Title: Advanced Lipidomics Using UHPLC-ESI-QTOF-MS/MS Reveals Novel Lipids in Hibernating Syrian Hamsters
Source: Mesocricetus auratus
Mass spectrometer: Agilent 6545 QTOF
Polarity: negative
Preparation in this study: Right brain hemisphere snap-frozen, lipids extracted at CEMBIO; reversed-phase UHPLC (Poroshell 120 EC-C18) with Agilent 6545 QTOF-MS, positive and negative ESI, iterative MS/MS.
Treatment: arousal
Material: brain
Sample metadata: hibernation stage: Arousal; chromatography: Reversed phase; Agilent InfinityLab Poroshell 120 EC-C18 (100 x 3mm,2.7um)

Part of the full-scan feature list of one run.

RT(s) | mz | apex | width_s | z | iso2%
331 | 917.479 | 1.5e4 | 10 | 2 | -
345 | 804.529 | 8.1e3 | 5 | 1 | 17
348 | 339.326 | 1.5e4 | 6 | 1 | 5
350 | 881.517 | 8.9e3 | 4 | 1 | 17
351 | 365.341 | 1.5e4 | 5 | 1 | -
360 | 857.518 | 8.7e4 | 5 | 1 | 11
360 | 939.520 | 7.9e3 | 5 | 1 | 16
367 | 473.384 | 2.0e4 | 5 | 1 | 6
368 | 883.534 | 8.6e4 | 6 | 1 | 13
368 | 965.536 | 7.9e3 | 5 | 1 | 18
370 | 1544.866 | 9.5e3 | 5 | 1 | 40
372 | 769.501 | 1.2e4 | 5 | 1 | 13
376 | 223.028 | 4.6e4 | 5 | 1 | 12
376 | 239.059 | 2.8e4 | 5 | 1 | 14
376 | 313.077 | 1.7e4 | 5 | 1 | 15
376 | 968.223 | 1.0e4 | 5 | 1 | 74
377 | 834.508 | 1.4e4 | 6 | 1 | 17
377 | 165.040 | 1.0e4 | 5 | 1 | 10
377 | 832.512 | 7.7e3 | 13 | 1 | -
381 | 822.540 | 3.9e4 | 5 | 1 | 15
381 | 795.517 | 9.7e3 | 6 | 1 | 12
387 | 353.342 | 5.9e3 | 17 | 1 | -
391 | 810.508 | 8.5e3 | 6 | 1 | 16
396 | 806.546 | 9.1e4 | 5 | 1 | 14
416 | 835.533 | 7.8e3 | 9 | 1 | 20
423 | 808.560 | 1.1e4 | 6 | 1 | 16
426 | 568.494 | 6.3e3 | 8 | 1 | -
427 | 861.548 | 7.0e3 | 7 | 1 | 17
430 | 761.580 | 1.0e4 | 8 | 1 | 14
431 | 367.357 | 2.2e4 | 7 | 1 | 4
433 | 1049.554 | 5.9e3 | 6 | 1 | 20
433 | 967.552 | 1.3e4 | 6 | 1 | 20
434 | 885.550 | 2.7e5 | 5 | 1 | 12
435 | 465.307 | 1.1e4 | 11 | - | -
435 | 339.199 | 6.7e3 | 10 | - | -
435 | 747.517 | 3.6e4 | 6 | 1 | 11
435 | 325.184 | 1.1e4 | 9 | - | -
435 | 277.184 | 1.1e4 | 9 | 1 | 6
435 | 579.393 | 8.8e3 | 10 | 1 | -
435 | 596.471 | 8.7e3 | 5 | - | -
435 | 291.199 | 8.4e3 | 9 | - | -
436 | 479.323 | 3.5e4 | 8 | 1 | 13
436 | 118.924 | 2.4e4 | 6 | - | -
436 | 311.168 | 9.3e3 | 9 | 1 | -
436 | 122.969 | 4.8e4 | 8 | - | -
436 | 305.215 | 7.1e3 | 8 | - | -
437 | 152.991 | 7.0e3 | 35 | - | -
438 | 938.513 | 1.4e4 | 9 | 1 | 16
438 | 834.529 | 9.6e4 | 11 | 1 | 14
438 | 856.510 | 2.9e4 | 11 | 1 | 15
438 | 1020.516 | 6.2e3 | 9 | 1 | 23
443 | 760.512 | 1.0e4 | 15 | 1 | -
443 | 223.028 | 8.9e4 | 6 | - | -
443 | 239.059 | 5.7e4 | 6 | 1 | 13
443 | 313.077 | 3.1e4 | 6 | 1 | 16
443 | 297.046 | 8.6e3 | 6 | 1 | 18
444 | 594.510 | 6.8e4 | 6 | 1 | 8
444 | 165.040 | 1.9e4 | 6 | 1 | 12
444 | 224.028 | 1.5e4 | 6 | - | -
444 | 225.025 | 9.6e3 | 6 | 1 | -
444 | 149.009 | 8.9e3 | 6 | 1 | 9
445 | 864.575 | 5.6e4 | 7 | 1 | 14
445 | 946.578 | 1.3e4 | 7 | 1 | 17
445 | 597.484 | 6.5e3 | 7 | 1 | -
447 | 773.532 | 8.1e3 | 8 | 1 | 14
451 | 797.532 | 1.1e4 | 7 | 1 | 15
451 | 790.560 | 5.1e4 | 7 | 1 | 10
451 | 872.562 | 1.2e4 | 8 | 1 | 13
451 | 787.596 | 6.9e3 | 7 | 1 | 14
454 | 786.528 | 2.6e4 | 14 | 1 | -
454 | 808.510 | 6.5e3 | 14 | 1 | -
456 | 890.590 | 1.3e4 | 9 | 1 | 18
456 | 838.538 | 1.1e4 | 7 | 1 | -
457 | 844.510 | 1.9e4 | 6 | 1 | 15
458 | 762.508 | 1.4e5 | 6 | 1 | 10
458 | 926.513 | 6.8e3 | 7 | 1 | 18
462 | 810.527 | 6.7e3 | 20 | - | -
463 | 850.571 | 1.4e4 | 8 | 1 | 17
464 | 840.576 | 9.5e4 | 7 | 1 | 12
464 | 922.578 | 1.9e4 | 8 | 1 | 16
465 | 1004.580 | 6.9e3 | 8 | 1 | -
468 | 788.524 | 8.3e4 | 8 | 1 | -
468 | 876.586 | 1.4e4 | 7 | 1 | 21
469 | 870.525 | 1.2e4 | 8 | 1 | -
475 | 867.594 | 1.1e4 | 9 | 1 | 7
475 | 381.373 | 7.8e3 | 35 | 1 | -
477 | 866.590 | 2.0e4 | 9 | - | -
477 | 816.575 | 3.3e4 | 9 | 1 | 14
477 | 714.507 | 8.3e3 | 9 | 1 | 12
477 | 898.578 | 7.4e3 | 10 | 1 | 19
478 | 738.508 | 1.0e5 | 7 | 1 | 9
478 | 687.496 | 9.3e3 | 8 | 1 | 13
478 | 820.510 | 1.7e4 | 7 | 1 | 13
479 | 902.513 | 6.0e3 | 8 | 1 | 18
484 | 834.576 | 1.7e4 | 7 | 1 | 20
487 | 902.602 | 9.4e3 | 8 | 1 | 22
488 | 860.591 | 9.4e3 | 7 | 1 | 21
491 | 846.525 | 2.0e4 | 9 | 1 | 16
491 | 928.528 | 7.6e3 | 10 | 1 | 21
491 | 764.523 | 1.2e5 | 9 | 1 | 10
